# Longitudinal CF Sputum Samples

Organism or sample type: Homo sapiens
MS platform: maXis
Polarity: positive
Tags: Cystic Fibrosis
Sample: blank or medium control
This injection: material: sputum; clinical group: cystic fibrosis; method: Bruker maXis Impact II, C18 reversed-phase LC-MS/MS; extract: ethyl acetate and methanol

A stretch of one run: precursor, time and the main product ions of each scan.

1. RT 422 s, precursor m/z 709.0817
87.0585: 9%, 143.1185: 11%, 184.0733: 100%, 185.0775: 14%, 203.1445: 9%, 447.8211: 10%, 565.5508: 14%, 703.6554: 10%, 706.5870: 17%, 707.3210: 10%

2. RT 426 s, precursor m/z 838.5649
115.0822: 10%, 184.0726: 100%, 264.2622: 11%, 577.5258: 30%, 578.5193: 25%, 651.5245: 34%, 653.5413: 20%, 653.6250: 11%, 655.5695: 19%, 747.4935: 15%

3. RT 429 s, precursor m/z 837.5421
105.0690: 11%, 155.0820: 14%, 184.0724: 100%, 264.2722: 16%, 575.5023: 18%, 577.5164: 49%, 578.5222: 18%, 651.5253: 17%, 652.5313: 15%, 680.8870: 13%

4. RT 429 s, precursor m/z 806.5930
146.9783: 10%, 184.0723: 100%, 337.2737: 15%, 339.2876: 12%, 361.2752: 13%, 389.3119: 13%, 605.5468: 14%, 619.5610: 9%, 665.5811: 15%, 741.4954: 10%

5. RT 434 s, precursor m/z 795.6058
184.0725: 100%, 185.0797: 4%, 195.0004: 4%, 605.5510: 8%, 606.5504: 32%, 607.5560: 27%, 608.5529: 5%, 609.5641: 4%, 655.5552: 3%, 795.6015: 6%

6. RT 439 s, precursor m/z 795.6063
184.0715: 100%, 604.5286: 3%, 605.5469: 6%, 606.5579: 23%, 607.5593: 21%, 608.5668: 5%, 795.6116: 4%

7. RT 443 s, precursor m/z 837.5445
184.0708: 100%, 361.2679: 11%, 575.5097: 15%, 577.5204: 70%, 578.5204: 28%, 651.5286: 11%, 653.5623: 11%, 655.5687: 22%, 775.5115: 13%, 835.6513: 11%

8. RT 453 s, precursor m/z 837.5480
184.0725: 100%, 207.9973: 13%, 339.2826: 7%, 361.2741: 12%, 577.5176: 37%, 578.5223: 12%, 651.5309: 15%, 653.5535: 14%, 654.5459: 7%, 655.5626: 16%

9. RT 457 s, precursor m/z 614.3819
138.0525: 100%, 168.0653: 62%, 186.0755: 19%, 204.0841: 36%, 264.2668: 84%, 265.2707: 47%, 366.1359: 32%, 503.5024: 23%, 520.5104: 47%, 521.5154: 26%

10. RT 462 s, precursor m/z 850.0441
184.0731: 100%, 187.0828: 9%, 366.1433: 10%, 577.5171: 16%, 605.5504: 21%, 750.5644: 9%, 775.7944: 10%, 808.0026: 18%, 846.6365: 29%, 847.6307: 12%

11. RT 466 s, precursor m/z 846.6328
146.9829: 12%, 184.0729: 100%, 264.2614: 5%, 299.2588: 5%, 349.2713: 5%, 427.2865: 6%, 659.6030: 7%, 660.5923: 10%, 754.9023: 5%, 807.9897: 11%

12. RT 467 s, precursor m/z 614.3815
126.0532: 17%, 138.0536: 70%, 168.0658: 49%, 204.0852: 68%, 264.2690: 100%, 265.2715: 19%, 282.2737: 19%, 502.4949: 27%, 520.5060: 50%, 521.5075: 20%

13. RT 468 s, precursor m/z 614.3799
126.0519: 14%, 138.0539: 87%, 168.0653: 36%, 186.0749: 16%, 204.0858: 47%, 264.2672: 100%, 265.2680: 13%, 366.1391: 20%, 502.4953: 15%, 520.5059: 48%

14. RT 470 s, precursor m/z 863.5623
123.1149: 10%, 184.0715: 40%, 530.8152: 7%, 600.4982: 9%, 601.5116: 34%, 602.5182: 20%, 603.5338: 100%, 604.5304: 77%, 605.5444: 69%, 606.5529: 28%

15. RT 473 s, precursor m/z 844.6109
125.0955: 7%, 184.0726: 100%, 365.7673: 6%, 428.2508: 8%, 435.7824: 7%, 603.5197: 7%, 655.5630: 18%, 657.5550: 8%, 659.6151: 11%, 661.6140: 8%

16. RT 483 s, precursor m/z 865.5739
184.0710: 37%, 264.2689: 12%, 265.2509: 10%, 342.3102: 11%, 520.5032: 10%, 602.5330: 14%, 603.5362: 100%, 604.5342: 82%, 605.5460: 70%, 606.5468: 43%

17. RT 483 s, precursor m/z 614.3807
138.0539: 82%, 168.0641: 56%, 186.0743: 26%, 204.0856: 44%, 264.2666: 100%, 265.2699: 20%, 366.1360: 21%, 502.4965: 21%, 520.5057: 52%, 521.5125: 21%

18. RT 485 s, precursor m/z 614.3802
138.0535: 91%, 168.0636: 49%, 186.0755: 35%, 204.0867: 46%, 264.2670: 100%, 265.2720: 23%, 366.1378: 22%, 502.4954: 19%, 520.5072: 54%, 521.5120: 25%

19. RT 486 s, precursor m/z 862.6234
184.0724: 75%, 520.5089: 11%, 599.5071: 11%, 600.5096: 7%, 601.5107: 8%, 603.5338: 100%, 604.5397: 50%, 605.5432: 40%, 606.5568: 16%, 859.5765: 9%

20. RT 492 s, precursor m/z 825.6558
184.0717: 100%, 185.0764: 8%, 821.6229: 5%, 822.6334: 26%, 823.6387: 15%, 825.6551: 5%

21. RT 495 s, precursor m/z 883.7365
184.0724: 100%, 283.0212: 20%, 341.3010: 10%, 603.5319: 14%, 605.5496: 8%, 625.5173: 8%, 627.5344: 32%, 628.5409: 7%, 880.7163: 7%, 881.7201: 8%

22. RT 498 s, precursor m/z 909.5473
184.0705: 83%, 185.0779: 16%, 283.0167: 100%, 367.1861: 16%, 628.5392: 11%, 629.5522: 34%, 631.5763: 14%, 649.5201: 16%, 906.7223: 11%, 909.5390: 29%

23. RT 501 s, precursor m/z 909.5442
184.0719: 100%, 267.2674: 12%, 283.0217: 71%, 628.5424: 15%, 629.5471: 15%, 630.5444: 18%, 649.5325: 12%, 651.5304: 14%, 907.7244: 13%, 909.5314: 14%

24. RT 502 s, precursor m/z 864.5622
184.0724: 42%, 327.1916: 8%, 337.2720: 11%, 341.2975: 9%, 602.5205: 10%, 603.5312: 100%, 604.5379: 42%, 605.5416: 36%, 606.5497: 11%, 862.6363: 9%

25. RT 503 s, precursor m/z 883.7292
184.0722: 100%, 283.0183: 15%, 341.3062: 17%, 603.5327: 14%, 625.5172: 16%, 627.5328: 66%, 628.5355: 20%, 629.5487: 22%, 880.7137: 17%, 881.7171: 12%

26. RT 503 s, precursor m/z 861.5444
184.0719: 100%, 185.0748: 10%, 313.2735: 10%, 520.5021: 7%, 599.4981: 14%, 600.5105: 7%, 601.5125: 19%, 603.5330: 78%, 604.5375: 17%, 605.5442: 14%

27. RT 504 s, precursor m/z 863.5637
184.0720: 54%, 264.2741: 9%, 337.2753: 7%, 600.4998: 8%, 601.5165: 17%, 602.5165: 12%, 603.5334: 100%, 604.5325: 43%, 605.5466: 29%, 606.5492: 6%

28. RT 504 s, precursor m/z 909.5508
184.0719: 100%, 283.0169: 42%, 627.5270: 8%, 628.5490: 7%, 629.5527: 15%, 630.5456: 8%, 649.5105: 14%, 906.7209: 10%, 907.7289: 7%, 909.5513: 34%

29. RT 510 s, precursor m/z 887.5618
184.0726: 36%, 203.1790: 11%, 283.0188: 40%, 341.3028: 25%, 342.3146: 8%, 625.5151: 12%, 627.5336: 100%, 628.5334: 50%, 629.5518: 54%, 630.5522: 20%

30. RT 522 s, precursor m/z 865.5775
151.1526: 7%, 184.0727: 59%, 247.2412: 6%, 385.2704: 6%, 389.3129: 13%, 601.5073: 7%, 603.5325: 100%, 604.5366: 38%, 605.5447: 56%, 606.5478: 22%

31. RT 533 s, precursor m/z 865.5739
86.1005: 7%, 184.0708: 100%, 185.0731: 7%, 603.5320: 62%, 604.5411: 19%, 605.5460: 35%, 607.5521: 11%, 679.5592: 7%, 746.5946: 9%, 805.5599: 10%

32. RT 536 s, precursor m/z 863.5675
184.0718: 100%, 185.0724: 10%, 185.1012: 7%, 203.1736: 6%, 265.2670: 5%, 603.5329: 39%, 604.5399: 18%, 605.5588: 18%, 744.5917: 6%, 861.6369: 6%

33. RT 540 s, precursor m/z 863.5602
184.0715: 100%, 185.0738: 14%, 186.0751: 12%, 502.5161: 7%, 601.5078: 9%, 603.5309: 50%, 604.5438: 17%, 605.5464: 13%, 606.5741: 8%, 860.7827: 7%

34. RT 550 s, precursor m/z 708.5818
184.0722: 100%, 185.0759: 23%, 186.0766: 12%

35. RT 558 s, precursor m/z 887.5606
133.1031: 8%, 184.0720: 100%, 185.0731: 15%, 283.0140: 8%, 341.3022: 17%, 627.5257: 30%, 628.5360: 11%, 629.5401: 22%, 883.7782: 7%, 884.7318: 10%

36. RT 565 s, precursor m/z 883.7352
125.0020: 3%, 184.0719: 100%, 185.0769: 11%, 879.7087: 4%, 880.7120: 10%, 881.7110: 6%, 883.7228: 5%

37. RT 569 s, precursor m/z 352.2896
86.0916: 7%, 101.0573: 13%, 124.9971: 7%, 174.8648: 7%, 184.0717: 100%, 256.2641: 18%, 264.2655: 68%, 265.2753: 7%, 265.3210: 7%, 294.1710: 7%

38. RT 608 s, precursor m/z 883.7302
184.0722: 100%, 185.0726: 12%, 186.0727: 5%, 284.0218: 4%, 623.5220: 4%, 820.6157: 4%, 880.7170: 11%, 881.7240: 4%, 883.7417: 3%

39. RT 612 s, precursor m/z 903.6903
104.1213: 5%, 107.0846: 6%, 117.0897: 7%, 184.0723: 100%, 186.1381: 4%, 229.1365: 5%, 833.6522: 7%, 841.6030: 12%, 900.7000: 5%, 903.7035: 15%

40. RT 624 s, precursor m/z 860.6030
124.9976: 5%, 164.0038: 4%, 184.0713: 100%, 185.0744: 16%, 186.0775: 5%, 675.5245: 3%, 676.6456: 4%, 857.7189: 11%, 858.7596: 4%, 860.5932: 7%

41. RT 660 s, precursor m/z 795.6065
146.9805: 6%, 184.0726: 100%, 185.0753: 7%, 589.5536: 4%, 590.5592: 4%, 735.5304: 14%, 736.5332: 6%, 795.6052: 8%

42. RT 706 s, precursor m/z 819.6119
146.9813: 22%, 184.0713: 100%, 185.0699: 7%, 186.0708: 9%, 757.5242: 6%, 758.5238: 7%, 759.5286: 6%, 761.5269: 5%, 816.5729: 9%, 817.5967: 6%

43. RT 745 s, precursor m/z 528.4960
104.0684: 10%, 152.1171: 8%, 167.1058: 9%, 209.0970: 7%, 219.1788: 7%, 270.2775: 7%, 283.2577: 100%, 284.2663: 20%, 525.4443: 6%, 528.5032: 16%

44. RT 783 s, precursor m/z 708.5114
141.1637: 4%, 184.0722: 100%, 185.0753: 3%, 495.2679: 7%, 496.2901: 4%, 551.3272: 16%, 552.3325: 5%, 607.3876: 21%, 664.4551: 12%, 706.5859: 4%

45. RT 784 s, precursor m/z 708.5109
184.0727: 100%, 185.0795: 6%, 495.2625: 13%, 551.3315: 28%, 552.3314: 9%, 563.5344: 8%, 607.3892: 14%, 608.3971: 7%, 663.4503: 15%, 706.5767: 9%

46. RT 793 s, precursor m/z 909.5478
184.0721: 77%, 283.0187: 100%, 627.5336: 24%, 628.5304: 12%, 649.5143: 24%, 650.5068: 9%, 906.5063: 11%, 906.7172: 11%, 907.5257: 10%, 909.5420: 65%

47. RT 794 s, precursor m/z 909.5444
184.0729: 51%, 283.0172: 100%, 627.5419: 15%, 628.5339: 11%, 629.5524: 24%, 649.5126: 17%, 650.5158: 12%, 906.7341: 12%, 907.5303: 15%, 909.5411: 76%

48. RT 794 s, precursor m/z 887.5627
184.0714: 47%, 283.0173: 100%, 341.3054: 42%, 606.5473: 10%, 627.5307: 97%, 628.5372: 39%, 629.5473: 32%, 630.5499: 14%, 885.5438: 32%, 887.5636: 25%

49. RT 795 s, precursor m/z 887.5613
184.0733: 79%, 283.0174: 100%, 284.0154: 17%, 341.2993: 30%, 603.5396: 17%, 627.5342: 90%, 628.5403: 45%, 629.5485: 39%, 885.5357: 36%, 887.5567: 28%

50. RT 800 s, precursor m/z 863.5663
123.1180: 11%, 175.1266: 10%, 184.0717: 63%, 265.2570: 11%, 361.2630: 15%, 601.5153: 20%, 603.5331: 100%, 604.5393: 47%, 605.5461: 45%, 606.5519: 22%

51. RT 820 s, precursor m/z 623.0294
195.0712: 15%, 364.3251: 18%, 438.9018: 21%, 477.9893: 25%, 478.9679: 22%, 502.2686: 15%, 529.7139: 22%, 540.0134: 69%, 558.0219: 17%, 623.0284: 100%

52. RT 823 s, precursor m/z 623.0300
188.9562: 15%, 190.9882: 21%, 318.3404: 20%, 353.9579: 15%, 370.7999: 22%, 391.9706: 23%, 477.9933: 34%, 540.0067: 69%, 562.7883: 19%, 623.0330: 100%

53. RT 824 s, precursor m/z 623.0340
127.0468: 23%, 193.9508: 23%, 309.9491: 30%, 415.9982: 43%, 456.4920: 31%, 476.0073: 26%, 478.4016: 24%, 540.0075: 81%, 558.0327: 30%, 623.0345: 100%
